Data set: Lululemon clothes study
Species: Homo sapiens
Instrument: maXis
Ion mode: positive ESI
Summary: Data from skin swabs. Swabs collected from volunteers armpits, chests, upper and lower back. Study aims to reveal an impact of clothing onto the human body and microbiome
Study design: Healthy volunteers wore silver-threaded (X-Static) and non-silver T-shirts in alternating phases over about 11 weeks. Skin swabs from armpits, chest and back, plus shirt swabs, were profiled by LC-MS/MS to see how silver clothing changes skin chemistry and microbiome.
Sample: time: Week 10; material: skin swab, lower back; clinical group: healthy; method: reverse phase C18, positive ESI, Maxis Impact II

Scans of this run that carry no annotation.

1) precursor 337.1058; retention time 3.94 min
> [87.0439,3908]
> [137.0733,4064]
> [154.1149,4689]
> [179.1220,4375]
> [197.1784,4064]
> [199.1520,5156]
> [209.0723,3594]
> [209.1270,4219]
> [237.1630,4533]
> [248.0969,3750]
> [273.1801,4219]
> [275.1189,4064]
> [277.1873,3594]
> [279.1236,4375]
> [290.1794,5939]
> [303.1496,4064]
> [320.6837,5000]
> [321.2046,3750]
> [335.1505,3908]
> [335.1747,8910]
> [335.2109,6250]
> [337.1088,10000]

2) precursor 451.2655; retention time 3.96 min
> [157.0995,2693]
> [207.1075,2922]
> [208.0687,2230]
> [213.1086,2230]
> [213.1290,2307]
> [227.0994,2769]
> [259.1716,2230]
> [263.1106,2153]
> [283.0603,2461]
> [291.1518,2307]
> [293.1703,2307]
> [296.1958,2153]
> [309.1515,2307]
> [347.2236,2615]
> [348.1408,2230]
> [359.2301,2384]
> [365.1538,2461]
> [387.2378,2153]
> [408.2903,2922]
> [449.2020,2847]
> [449.2469,3384]
> [451.2642,10000]

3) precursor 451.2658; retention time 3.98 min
> [112.0877,1132]
> [125.0616,1241]
> [132.0974,1058]
> [137.0596,1277]
> [171.1245,1313]
> [190.1646,1058]
> [194.1647,1241]
> [199.1074,1058]
> [223.1001,1313]
> [233.0747,1058]
> [239.1244,1277]
> [251.1242,1058]
> [251.1620,1533]
> [261.1169,1497]
> [291.1658,1168]
> [355.0644,1095]
> [376.0960,1204]
> [433.2531,2117]
> [445.2385,1350]
> [449.2216,1241]
> [449.2600,1132]
> [451.2660,10000]

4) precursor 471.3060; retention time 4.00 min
> [101.0256,2111]
> [107.0910,1608]
> [115.0697,1508]
> [125.0617,2312]
> [129.0663,1508]
> [137.0597,1809]
> [159.0945,1558]
> [202.1053,3518]
> [228.1274,2161]
> [230.0112,1558]
> [255.1196,1458]
> [306.1599,1558]
> [324.2001,1658]
> [331.1854,2161]
> [353.1758,1608]
> [371.2143,7388]
> [372.2298,1658]
> [417.2284,2111]
> [434.2556,1558]
> [462.8182,1558]
> [469.2772,2412]
> [471.3052,10000]

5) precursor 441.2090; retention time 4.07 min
> [93.0737,716]
> [109.0991,836]
> [143.0857,668]
> [159.0841,645]
> [167.0714,645]
> [184.0759,716]
> [195.1368,716]
> [197.0806,1122]
> [215.1384,716]
> [216.0842,764]
> [232.1267,668]
> [249.0923,716]
> [253.1021,1479]
> [267.1162,716]
> [283.1238,811]
> [352.6774,787]
> [369.1489,859]
> [407.2526,668]
> [421.2235,787]
> [425.3068,668]
> [439.2268,955]
> [441.2086,10000]

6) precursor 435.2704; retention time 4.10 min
> [173.0753,1941]
> [189.1137,3940]
> [201.1077,1941]
> [213.1124,1824]
> [228.1064,1824]
> [237.0656,2000]
> [240.1417,1941]
> [245.1360,2883]
> [261.1138,3765]
> [262.1043,2354]
> [281.1360,1765]
> [291.1371,1882]
> [305.0807,1941]
> [306.0450,2059]
> [378.1344,1941]
> [400.7651,1824]
> [401.2216,3647]
> [410.2775,1882]
> [416.1635,1765]
> [419.2079,2177]
> [433.2285,2764]
> [435.2745,10000]

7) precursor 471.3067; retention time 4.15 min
> [95.0848,875]
> [102.0919,3806]
> [119.0862,851]
> [123.1215,1088]
> [167.1106,945]
> [181.1202,875]
> [184.1737,828]
> [211.0849,898]
> [217.1400,756]
> [225.0959,875]
> [246.1068,709]
> [261.0544,780]
> [313.2148,709]
> [317.2455,733]
> [319.1496,685]
> [393.2264,993]
> [419.2856,875]
> [420.3302,756]
> [430.1202,851]
> [453.3031,733]
> [469.2191,804]
> [471.3065,10000]

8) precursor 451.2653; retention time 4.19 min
> [137.0604,1498]
> [157.0981,1979]
> [165.0744,1498]
> [181.0886,1604]
> [195.1781,1871]
> [209.0852,1871]
> [223.0892,1550]
> [233.1346,1711]
> [261.0466,2032]
> [279.0964,1658]
> [279.1464,1925]
> [290.2207,1658]
> [291.1205,1925]
> [305.1210,1498]
> [329.1691,1604]
> [359.1461,1658]
> [365.1605,1498]
> [398.2674,1498]
> [432.2475,2673]
> [433.2628,1604]
> [449.2463,4011]
> [451.2595,10000]

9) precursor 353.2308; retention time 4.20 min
> [97.0753,1273]
> [136.1142,1455]
> [149.0930,1515]
> [154.1047,1637]
> [168.1384,1637]
> [183.0907,1697]
> [192.1131,1515]
> [192.1407,1758]
> [206.1051,1515]
> [241.0642,1394]
> [243.1092,2303]
> [245.7432,1333]
> [255.0834,1879]
> [261.0562,1333]
> [266.0317,2181]
> [277.2132,1455]
> [301.1441,1818]
> [310.1753,1455]
> [322.1398,2122]
> [323.1056,1455]
> [351.2109,3818]
> [353.2290,10000]

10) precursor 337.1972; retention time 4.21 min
> [81.0850,2319]
> [93.0717,2754]
> [142.1295,2898]
> [143.1070,1522]
> [151.1550,2971]
> [173.0546,1594]
> [203.1597,1666]
> [224.1496,1305]
> [248.0998,1377]
> [249.1266,797]
> [256.1312,1232]
> [259.1679,1377]
> [266.1164,1522]
> [281.0598,2102]
> [301.0891,1884]
> [301.1721,2174]
> [304.1585,1449]
> [309.1734,1305]
> [318.1742,2463]
> [319.1814,3333]
> [335.1794,1594]
> [337.1979,10000]

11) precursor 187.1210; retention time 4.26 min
> [123.1156,1969]
> [127.1095,2598]
> [181.1021,1732]
> [187.1186,10000]

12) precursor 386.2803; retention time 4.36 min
> [94.0697,974]
> [109.0657,948]
> [114.0974,718]
> [125.0971,1718]
> [151.1161,846]
> [162.0694,718]
> [182.0931,1410]
> [183.0615,743]
> [183.0911,872]
> [188.0474,743]
> [200.0919,718]
> [201.1355,795]
> [209.1185,769]
> [218.2060,820]
> [271.1335,1128]
> [281.0902,718]
> [307.1009,846]
> [340.2748,820]
> [341.2904,718]
> [377.6612,872]
> [384.2795,820]
> [386.2789,10000]

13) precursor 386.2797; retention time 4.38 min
> [93.0335,1566]
> [97.0639,1718]
> [97.0933,1566]
> [125.0972,1515]
> [127.0964,1818]
> [137.1295,1566]
> [139.0767,1515]
> [145.1012,1515]
> [161.0975,1616]
> [178.0763,1768]
> [179.1436,1768]
> [206.0715,1718]
> [209.0957,1718]
> [209.1544,1666]
> [223.1376,1566]
> [245.1170,1566]
> [246.0720,1616]
> [284.2561,2474]
> [340.2642,1768]
> [341.2420,1718]
> [359.1437,1566]
> [386.2771,10000]

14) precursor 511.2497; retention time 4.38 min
> [95.0865,3333]
> [97.1012,3333]
> [99.0477,2703]
> [151.0697,2793]
> [173.1205,2612]
> [175.1042,2793]
> [185.1342,3154]
> [186.0566,2883]
> [200.0808,2974]
> [203.1205,2974]
> [210.0846,2974]
> [218.1012,2612]
> [250.1467,3154]
> [265.0850,2612]
> [267.1177,5947]
> [267.1447,2793]
> [341.1353,2793]
> [393.1901,3242]
> [465.2761,2703]
> [500.2089,2883]
> [509.3075,2793]
> [511.2554,10000]

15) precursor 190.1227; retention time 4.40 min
> [101.8941,1548]
> [107.0888,795]
> [108.0792,963]
> [109.0647,1506]
> [110.0686,1422]
> [111.0695,1004]
> [116.0006,1298]
> [119.0903,1339]
> [132.0790,1255]
> [141.0895,670]
> [143.1049,1213]
> [146.0959,879]
> [146.9710,1213]
> [148.0715,1255]
> [148.0996,1088]
> [172.0269,418]
> [172.0608,1171]
> [172.1090,2427]
> [172.9737,1298]
> [174.8857,879]
> [190.1233,10000]

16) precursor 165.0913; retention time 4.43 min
> [123.0229,2637]
> [123.0455,5093]
> [124.0482,7456]
> [165.0881,10000]

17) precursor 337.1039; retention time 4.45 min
> [101.0574,2847]
> [110.0664,2384]
> [121.0650,2000]
> [163.1130,1923]
> [175.1489,2000]
> [186.0861,2461]
> [197.0665,2000]
> [209.0521,2153]
> [219.1452,2307]
> [239.0559,2615]
> [246.1840,1923]
> [255.1507,2076]
> [292.2318,3154]
> [293.2246,1923]
> [296.1784,2000]
> [305.1772,2153]
> [306.9959,1923]
> [308.1589,2847]
> [317.1734,1923]
> [321.1982,2615]
> [335.1752,2153]
> [337.1014,10000]

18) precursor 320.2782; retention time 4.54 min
> [109.0596,2162]
> [129.0548,2162]
> [139.0531,1487]
> [161.1227,1418]
> [168.0925,2297]
> [181.0222,1487]
> [206.1171,2095]
> [211.0670,1351]
> [219.2221,1418]
> [224.2395,2297]
> [235.0610,2028]
> [235.0915,1621]
> [238.2256,1487]
> [243.0944,1757]
> [259.1492,1351]
> [284.2578,1554]
> [285.0911,1757]
> [302.2796,1487]
> [303.2845,1621]
> [318.1321,1689]
> [318.1819,1824]
> [320.2783,10000]

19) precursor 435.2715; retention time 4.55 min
> [111.0443,1578]
> [125.0793,1421]
> [137.0991,1263]
> [156.0743,1685]
> [195.1008,1368]
> [216.1634,1316]
> [217.1190,1632]
> [242.1607,1737]
> [245.1386,1421]
> [255.2464,1368]
> [291.1417,1316]
> [293.1704,1421]
> [335.2134,1316]
> [371.2336,1578]
> [375.2966,1473]
> [387.1400,1316]
> [416.2562,1316]
> [417.2075,1632]
> [423.4092,2316]
> [433.2238,2737]
> [433.2603,2842]
> [435.2731,10000]

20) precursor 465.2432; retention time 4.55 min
> [105.0705,2301]
> [121.0893,2478]
> [123.0850,3274]
> [123.1115,2920]
> [133.0639,3362]
> [143.1073,2832]
> [147.1183,2478]
> [155.0981,2654]
> [172.1313,3008]
> [199.1100,2920]
> [223.0869,3098]
> [243.1130,2301]
> [245.1480,2301]
> [274.1588,2832]
> [276.1408,3008]
> [309.1425,2654]
> [330.7183,2744]
> [355.1616,2920]
> [386.2940,2654]
> [449.2474,2389]
> [449.2939,2566]
> [465.2456,10000]

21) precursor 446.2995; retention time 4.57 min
> [121.0410,1115]
> [133.0643,3093]
> [147.0650,2302]
> [153.0586,1726]
> [156.0742,1007]
> [175.0963,1187]
> [180.0775,1115]
> [203.1315,1079]
> [227.1065,1043]
> [227.1275,1115]
> [238.1516,1619]
> [240.2349,1835]
> [245.1322,1547]
> [259.1536,2842]
> [281.2104,1331]
> [283.1339,1259]
> [297.1337,2014]
> [383.3014,1223]
> [400.2962,2627]
> [429.2453,2878]
> [438.4354,1151]
> [446.3031,10000]

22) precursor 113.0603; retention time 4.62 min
> [112.7825,2554]
> [113.0605,10000]
> [113.0872,1702]

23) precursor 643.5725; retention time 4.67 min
> [103.0775,2162]
> [107.0517,2162]
> [127.0582,2433]
> [167.1077,2230]
> [178.0949,3040]
> [178.1242,2500]
> [216.1207,2500]
> [216.1460,2634]
> [225.1203,2433]
> [227.1237,2230]
> [240.2317,10000]
> [241.2166,2162]
> [321.0802,2162]
> [343.3000,3716]
> [344.2967,2365]
> [348.1968,3108]
> [429.2092,2433]
> [455.3125,2634]
> [539.2510,2297]
> [609.3644,2162]
> [629.3168,3379]
> [641.3323,3647]

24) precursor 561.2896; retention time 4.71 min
> [109.1009,5999]
> [157.0906,6398]
> [165.1000,7197]
> [167.0994,6198]
> [203.1396,6798]
> [235.1061,5999]
> [239.1263,6598]
> [240.2300,8995]
> [251.0506,6398]
> [282.1322,5999]
> [309.1660,6198]
> [335.1978,6398]
> [369.0907,6198]
> [373.1714,5999]
> [375.2530,7996]
> [376.2335,5799]
> [404.1671,5999]
> [525.2548,6798]
> [541.2858,9794]
> [541.4155,6198]
> [545.3009,6598]
> [561.2972,10000]

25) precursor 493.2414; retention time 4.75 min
> [97.0661,750]
> [122.0690,827]
> [167.1082,827]
> [177.0631,853]
> [180.1130,956]
> [206.0892,750]
> [247.0953,827]
> [277.1320,1008]
> [283.1652,905]
> [303.1538,1137]
> [305.1404,1370]
> [306.1361,878]
> [306.2929,905]
> [344.0889,1137]
> [367.1902,801]
> [394.1237,801]
> [413.2159,801]
> [475.3085,853]
> [477.3155,1188]
> [478.2100,853]
> [491.2935,1111]
> [493.2411,10000]

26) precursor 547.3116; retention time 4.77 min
> [125.0975,3428]
> [163.0527,3334]
> [176.0998,3715]
> [189.1129,4574]
> [213.0920,3334]
> [227.1290,9049]
> [231.1219,3715]
> [233.0870,3428]
> [245.1411,4954]
> [355.2121,6288]
> [359.2073,7622]
> [369.2230,4666]
> [369.2512,6001]
> [373.2262,4574]
> [387.2001,3620]
> [387.2370,7906]
> [401.2215,3715]
> [511.2957,5717]
> [512.2983,6288]
> [529.3058,10000]
> [530.3032,7431]
> [545.3564,7147]

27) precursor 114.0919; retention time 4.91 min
> [97.0676,1340]
> [114.0918,10000]

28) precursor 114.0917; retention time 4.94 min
> [113.0551,1464]
> [113.1059,1219]
> [114.0482,2012]
> [114.0931,10000]

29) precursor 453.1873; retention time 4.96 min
> [100.0648,2751]
> [109.0989,2477]
> [134.0774,2844]
> [137.1408,2751]
> [151.1134,2844]
> [152.1114,2477]
> [159.1084,2661]
> [272.1571,2935]
> [291.1547,2568]
> [319.2336,3120]
> [333.2067,3120]
> [334.2117,3210]
> [343.2600,2568]
> [354.1745,2844]
> [387.1509,2661]
> [401.3179,2935]
> [416.2635,4312]
> [421.2106,2661]
> [435.2507,3120]
> [451.2263,5044]
> [451.2776,4221]
> [453.1882,10000]

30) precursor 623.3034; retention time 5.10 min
> [179.1089,637]
> [209.0821,1075]
> [211.0910,936]
> [212.1012,637]
> [227.1300,936]
> [228.1272,677]
> [263.1409,657]
> [279.9631,996]
> [285.0777,618]
> [292.7581,797]
> [294.2764,637]
> [295.1345,598]
> [339.0822,598]
> [399.2431,677]
> [427.2454,657]
> [435.2075,1614]
> [437.2118,737]
> [462.1454,598]
> [483.2254,717]
> [596.9999,637]
> [620.4116,697]
> [623.3040,10000]

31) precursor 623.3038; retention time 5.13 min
> [159.0065,2546]
> [215.1255,2546]
> [217.0986,2817]
> [228.0822,3274]
> [234.1157,3818]
> [252.9326,2546]
> [255.1799,3091]
> [307.2025,2637]
> [313.1509,3091]
> [334.2191,3181]
> [355.1132,2817]
> [417.7491,2727]
> [439.0661,2817]
> [448.2396,3181]
> [503.3049,2910]
> [528.2644,2637]
> [588.3608,2637]
> [606.3303,2817]
> [621.3063,3909]
> [621.3474,4363]
> [621.3948,3635]
> [623.3058,10000]

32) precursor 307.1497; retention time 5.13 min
> [95.0497,2174]
> [125.0977,2261]
> [145.1012,2261]
> [153.0934,2174]
> [189.1142,2610]
> [199.1046,2522]
> [209.0483,2610]
> [219.1310,2435]
> [227.0608,2610]
> [231.0997,3564]
> [235.0904,2087]
> [236.1035,3564]
> [245.0688,2695]
> [246.0846,2261]
> [247.1134,2261]
> [250.1814,2261]
> [255.0558,2435]
> [263.0811,5132]
> [264.0259,2435]
> [288.1425,2783]
> [299.1511,2435]
> [307.1514,10000]

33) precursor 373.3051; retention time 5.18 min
> [97.0992,5224]
> [113.0427,4478]
> [123.1183,3731]
> [148.0668,4925]
> [155.1107,4627]
> [166.0667,3731]
> [211.1482,3881]
> [215.0670,4179]
> [240.2371,3582]
> [254.2105,3582]
> [254.2470,10000]
> [255.2512,7463]
> [268.2642,4179]
> [278.2930,4179]
> [279.0044,3731]
> [289.1508,4627]
> [289.1778,3731]
> [336.2134,4328]
> [336.2755,4179]
> [339.2107,6269]
> [371.1994,4179]
> [371.2943,5522]

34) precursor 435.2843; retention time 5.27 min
> [83.0772,1437]
> [106.0508,2155]
> [120.0901,1658]
> [121.0387,1713]
> [139.0487,3149]
> [235.0934,1603]
> [259.0504,2045]
> [280.2402,1713]
> [299.1411,1713]
> [305.2582,1492]
> [314.0293,1934]
> [331.2117,1934]
> [355.2336,1658]
> [358.1561,1934]
> [399.2796,1437]
> [408.2471,1713]
> [415.2825,1437]
> [417.2826,1492]
> [418.2218,2155]
> [430.1489,1879]
> [433.2588,2542]
> [435.2892,10000]

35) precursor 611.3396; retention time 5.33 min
> [127.9914,1164]
> [161.0999,982]
> [163.1004,1237]
> [165.0877,1418]
> [185.0961,1091]
> [191.0744,1055]
> [193.1640,1309]
> [233.1535,1018]
> [239.1085,1273]
> [241.1302,982]
> [277.1643,1127]
> [329.1989,1018]
> [422.3117,1091]
> [423.2412,1709]
> [449.2854,1018]
> [545.3304,1018]
> [555.3702,1055]
> [557.1926,1345]
> [579.3118,1091]
> [595.3270,1055]
> [609.7228,1055]
> [611.3351,10000]

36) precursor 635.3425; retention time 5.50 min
> [95.0885,2030]
> [153.0909,1633]
> [183.1776,1534]
> [189.1553,1683]
> [209.1130,1534]
> [219.1044,1584]
> [249.1101,3713]
> [261.0412,1534]
> [322.2784,1832]
> [404.1687,1683]
> [409.2245,3318]
> [439.2038,1584]
> [443.3159,1534]
> [447.2376,1584]
> [452.6607,1584]
> [463.1566,2079]
> [533.2331,1732]
> [596.4117,1534]
> [597.4188,1832]
> [633.3576,1832]
> [633.3975,2079]
> [635.3439,10000]

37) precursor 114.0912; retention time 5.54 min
> [99.7845,359]
> [114.0911,10000]

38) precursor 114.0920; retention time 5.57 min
> [109.0325,1711]
> [114.0914,10000]

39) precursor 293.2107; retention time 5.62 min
> [96.0869,5715]
> [107.0842,6329]
> [152.0989,4697]
> [177.0857,4287]
> [181.0162,5513]
> [183.1094,3879]
> [205.1540,4491]
> [248.1559,10000]
> [261.9449,1429]
> [275.1975,5921]
> [277.1965,4083]
> [284.1762,7553]
> [290.0747,4491]

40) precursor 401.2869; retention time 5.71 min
> [99.0458,1135]
> [135.1684,1179]
> [153.0959,1659]
> [174.1256,1135]
> [177.1263,1048]
> [189.0512,1135]
> [203.1234,1179]
> [234.0761,1572]
> [275.1988,1179]
> [282.2782,1877]
> [283.2885,1398]
> [287.1664,1791]
> [296.3025,1266]
> [309.2758,1616]
> [338.2505,1398]
> [367.2466,1179]
> [381.2968,1092]
> [389.6993,1092]
> [391.1356,1921]
> [399.3181,1223]
> [399.3322,1833]
> [401.2864,10000]

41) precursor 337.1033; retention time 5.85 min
> [109.0555,1296]
> [115.1101,2130]
> [133.0512,2500]
> [133.0880,3982]
> [165.0929,2778]
> [179.1409,2037]
> [205.1263,2778]
> [212.0374,1852]
> [215.0932,2686]
> [227.0636,2500]
> [253.1795,2407]
> [290.1844,1852]
> [290.2353,2222]
> [299.0613,1759]
> [299.1268,1482]
> [319.2237,1666]
> [319.2984,2130]
> [335.1005,2407]
> [335.1333,1573]
> [335.2208,2314]
> [335.2828,1573]
> [337.1080,10000]

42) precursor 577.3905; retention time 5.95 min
> [123.0808,2322]
> [153.0541,2590]
> [167.0332,2678]
> [221.1414,2678]
> [234.0793,3572]
> [245.1422,2856]
> [252.1320,2500]
> [291.1660,2590]
> [327.2008,3035]
> [382.1530,2500]
> [384.1996,2590]
> [385.3129,2769]
> [413.2516,2856]
> [496.3730,3125]
> [499.3457,3035]
> [517.2913,2947]
> [556.2867,2856]
> [557.3488,2856]
> [558.7460,2500]
> [562.3954,2411]
> [575.3499,3750]
> [577.3889,10000]

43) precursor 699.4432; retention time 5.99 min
> [125.0549,1122]
> [175.0755,1565]
> [191.1076,1021]
> [259.1270,1157]
> [259.1687,1157]
> [275.1425,1088]
> [283.1790,1055]
> [331.2330,1021]
> [355.2182,1190]
> [399.1995,1259]
> [465.2675,1122]
> [471.1927,1021]
> [473.3610,1055]
> [511.3175,1428]
> [513.2772,1055]
> [633.3450,1122]
> [681.4296,1190]
> [696.4761,1088]
> [697.3588,2142]
> [697.4231,1428]
> [697.4778,1224]
> [699.4429,10000]

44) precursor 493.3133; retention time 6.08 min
> [109.0992,671]
> [123.0806,884]
> [125.0949,915]
> [135.0849,732]
> [177.1261,823]
> [183.1020,762]
> [202.1112,1250]
> [205.1234,1006]
> [210.1277,975]
> [221.1488,701]
> [235.1190,762]
> [243.1161,823]
> [251.0924,823]
> [295.2336,762]
> [325.1825,732]
> [341.1940,701]
> [357.1836,732]
> [393.1583,945]
> [475.2299,945]
> [486.2857,1372]
> [491.3099,1036]
> [493.3124,10000]

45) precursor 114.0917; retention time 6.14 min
> [97.0656,2089]
> [114.0906,10000]

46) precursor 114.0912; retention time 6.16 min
> [96.0853,1151]
> [96.1009,504]
> [114.0933,10000]

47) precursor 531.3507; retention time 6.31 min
> [109.0928,1211]
> [125.0934,1367]
> [131.0874,1328]
> [161.0467,1211]
> [171.1018,2734]
> [189.1091,2070]
> [227.1278,3672]
> [319.2232,1406]
> [341.2137,1562]
> [343.2087,1211]
> [343.2491,1172]
> [369.2227,2773]
> [371.2397,4219]
> [371.2730,1562]
> [372.2432,1250]
> [387.2373,2344]
> [388.2373,1836]
> [451.3612,2422]
> [513.3325,5547]
> [529.3169,1680]
> [529.8253,1641]
> [531.3472,10000]

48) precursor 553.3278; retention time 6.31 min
> [133.0902,795]
> [147.0819,948]
> [167.0611,718]
> [177.1286,923]
> [198.7952,820]
> [211.0870,769]
> [227.1683,743]
> [227.2043,2717]
> [228.2082,872]
> [271.1234,769]
> [291.1584,846]
> [291.1984,923]
> [296.0037,948]
> [371.2453,769]
> [393.2131,897]
> [473.3444,10000]
> [474.2927,743]
> [474.3429,1359]
> [550.6265,897]
> [551.3900,769]
> [551.7806,1102]
> [553.3332,6592]

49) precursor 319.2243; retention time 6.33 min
> [120.9648,2301]
> [125.0975,2832]
> [171.0363,2744]
> [207.1168,2035]
> [207.1397,2035]
> [227.0612,1504]
> [245.0646,2478]
> [263.0824,2124]
> [278.0545,2920]
> [281.0712,2124]
> [285.2567,1770]
> [291.1630,3186]
> [299.1586,2478]
> [301.2088,10000]
> [302.1870,2124]
> [302.2113,2389]
> [303.9864,1681]
> [317.2068,1593]

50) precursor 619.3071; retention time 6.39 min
> [157.1083,988]
> [220.0925,1083]
> [230.0709,1051]
> [231.1306,1179]
> [250.1398,892]
> [275.1782,1115]
> [279.1201,988]
> [302.2722,988]
> [337.1078,892]
> [337.2468,988]
> [345.2370,1051]
> [373.1694,955]
> [441.3254,988]
> [494.2794,860]
> [496.3270,892]
> [498.7123,1146]
> [499.3616,1179]
> [500.3638,1847]
> [515.3524,860]
> [575.3318,955]
> [617.4327,1752]
> [619.3083,10000]

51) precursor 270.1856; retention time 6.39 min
> [99.0772,3119]
> [151.1624,3011]
> [172.1105,1828]
> [212.1530,3550]
> [213.1520,2043]
> [214.1581,10000]
> [215.1645,8069]
> [215.8499,1291]
> [217.1979,3227]
> [232.1781,2043]
> [252.2071,2688]
> [253.1029,2366]
> [256.0102,2258]

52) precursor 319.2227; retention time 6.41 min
> [99.0475,891]
> [185.1852,1849]
> [200.1733,1644]
> [265.0682,753]
> [283.2577,2534]
> [301.2033,1370]
> [301.2482,1576]
> [303.1973,753]
> [317.1840,1027]
> [319.2220,10000]

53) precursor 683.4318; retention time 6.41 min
> [95.0863,681]
> [119.0792,726]
> [155.1152,930]
> [159.0798,703]
> [163.1129,793]
> [171.0625,907]
> [181.0112,816]
> [227.1412,726]
> [229.1083,816]
> [233.0042,839]
> [259.1200,816]
> [309.1945,703]
> [315.1691,748]
> [453.2741,726]
> [493.2749,793]
> [600.4639,1610]
> [601.4751,998]
> [605.3799,952]
> [605.4153,1700]
> [666.3390,816]
> [681.4103,748]
> [683.4316,10000]

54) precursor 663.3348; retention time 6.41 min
> [158.0658,1241]
> [172.1076,1128]
> [175.0909,1692]
> [178.1115,1504]
> [184.0762,1880]
> [243.1220,1128]
> [261.1306,1128]
> [308.1169,1241]
> [311.2078,1316]
> [312.2661,1128]
> [327.2033,1165]
> [363.2363,1278]
> [453.3292,1278]
> [500.3325,1203]
> [531.2975,1578]
> [536.2943,1128]
> [543.3845,1918]
> [627.4285,1241]
> [645.0596,1390]
> [660.4316,1578]
> [661.4466,2106]
> [663.3365,10000]

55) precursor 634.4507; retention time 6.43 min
> [95.0843,1871]
> [121.0649,2064]
> [133.0871,4128]
> [165.0950,1871]
> [177.1135,2194]
> [184.0717,6772]
> [239.1203,2388]
> [247.0875,1936]
> [247.2077,2517]
> [257.2478,2388]
> [291.2311,3225]
> [319.2233,3032]
> [326.1304,2064]
> [328.1475,2451]
> [360.2756,2064]
> [437.3012,2194]
> [443.3060,2000]
> [556.4338,2000]
> [601.4343,1936]
> [617.4236,3162]
> [619.4587,2710]
> [634.4526,10000]

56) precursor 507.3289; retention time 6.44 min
> [115.0350,640]
> [147.0816,663]
> [157.0807,711]
> [159.1441,616]
> [160.0876,687]
> [162.0970,806]
> [164.9824,758]
> [171.0639,948]
> [207.0612,616]
> [237.1044,711]
> [239.1664,592]
> [241.1323,829]
> [243.1497,640]
> [245.0944,592]
> [255.0040,592]
> [323.0663,616]
> [335.2891,853]
> [365.2330,687]
> [406.2157,616]
> [470.2276,616]
> [505.3056,829]
> [507.3270,10000]

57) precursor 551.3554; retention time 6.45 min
> [84.0892,366]
> [85.1058,366]
> [117.0948,366]
> [141.0893,507]
> [143.1071,460]
> [155.0979,366]
> [161.1175,436]
> [215.2038,378]
> [237.1415,354]
> [243.1189,531]
> [279.1768,389]
> [300.2502,366]
> [306.0023,424]
> [353.1898,378]
> [465.2446,507]
> [509.8388,413]
> [537.4018,366]
> [541.8121,366]
> [548.3973,366]
> [549.3212,519]
> [549.3937,472]
> [551.3523,10000]

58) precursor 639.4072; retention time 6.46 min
> [87.0480,1742]
> [119.0771,2135]
> [133.0924,1967]
> [137.1270,2303]
> [184.0739,4551]
> [189.1083,2529]
> [212.1154,2303]
> [227.1833,1854]
> [241.1604,2472]
> [263.1427,1798]
> [277.1607,1686]
> [339.2357,2303]
> [385.2023,1910]
> [396.2161,1798]
> [414.3199,1798]
> [482.3058,1686]
> [561.4025,2360]
> [586.7328,1967]
> [600.2928,1854]
> [623.2654,1742]
> [637.3519,2416]
> [639.4072,10000]

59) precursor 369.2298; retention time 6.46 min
> [99.1189,1742]
> [107.0710,9224]
> [113.0616,1677]
> [142.9999,2258]
> [187.0276,10000]
> [201.1495,1355]
> [227.1258,1290]
> [245.0386,1484]
> [247.0722,1226]
> [259.0688,1355]
> [268.2578,3096]
> [282.2766,1355]
> [293.2110,1548]
> [306.2776,1420]
> [343.2197,1807]
> [343.3267,1613]
> [346.6557,2064]
> [367.2190,1871]
> [367.2517,2064]
> [367.2839,1355]
> [367.3679,1742]
> [369.2291,1355]

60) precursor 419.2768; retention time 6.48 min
> [155.0705,677]
> [159.0687,1384]
> [163.0746,954]
> [167.0686,769]
> [195.1086,984]
> [238.0406,707]
> [245.0757,1046]
> [274.2571,646]
> [283.1803,1016]
> [329.1946,831]
> [333.1798,1138]
> [362.2364,677]
> [367.1652,831]
> [373.1691,677]
> [383.1526,954]
> [389.1871,707]
> [401.1617,954]
> [402.1640,615]
> [402.3557,615]
> [409.2115,615]
> [417.1903,707]
> [419.2750,10000]

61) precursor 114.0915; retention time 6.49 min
> [94.3865,319]
> [95.9582,1117]
> [114.0921,10000]

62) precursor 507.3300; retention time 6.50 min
> [85.1021,1584]
> [107.0866,1534]
> [160.1030,1486]
> [177.1084,2722]
> [180.9336,1782]
> [189.1905,1683]
> [219.0480,1633]
> [227.1293,1436]
> [272.2001,1387]
> [277.2304,1436]
> [299.2401,1387]
> [334.1930,1486]
> [343.2752,1436]
> [371.2141,1732]
> [383.3013,1633]
> [417.7402,1782]
> [461.2847,1534]
> [462.7915,1881]
> [498.8550,1387]
> [499.3800,1387]
> [505.3057,1436]
> [507.3275,10000]

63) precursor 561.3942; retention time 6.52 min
> [97.0658,486]
> [121.1046,505]
> [149.0935,505]
> [188.0993,602]
> [231.1297,660]
> [237.1111,505]
> [245.1371,505]
> [268.0827,641]
> [289.2148,524]
> [337.1523,602]
> [337.2572,524]
> [357.1911,563]
> [367.2996,505]
> [373.2392,602]
> [402.1610,660]
> [403.2280,524]
> [461.2594,544]
> [469.3267,602]
> [483.3798,524]
> [556.6898,1068]
> [558.3430,835]
> [561.3968,10000]
